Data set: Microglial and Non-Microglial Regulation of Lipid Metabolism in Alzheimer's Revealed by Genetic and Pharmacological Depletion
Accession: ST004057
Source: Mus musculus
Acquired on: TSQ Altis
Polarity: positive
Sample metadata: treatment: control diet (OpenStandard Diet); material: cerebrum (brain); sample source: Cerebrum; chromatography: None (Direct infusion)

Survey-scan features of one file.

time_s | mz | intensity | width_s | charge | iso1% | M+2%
4 | 625.8 | 7.3e4 | 6 | - | - | -
4 | 604.9 | 9.9e4 | 4 | - | - | -
4 | 654.9 | 6.7e4 | 5 | - | - | -
5 | 618.6 | 1.5e5 | 5 | - | - | -
7 | 839.1 | 1.4e5 | 5 | - | - | -
7 | 675.6 | 1.3e5 | 5 | - | - | -
7 | 810.9 | 1.3e5 | 6 | - | - | -
7 | 701.9 | 6.5e4 | 6 | - | - | -
8 | 571.9 | 9.1e4 | 7 | - | - | -
9 | 748.6 | 9.2e4 | 4 | - | - | -
11 | 729.3 | 1.7e5 | 4 | - | - | -
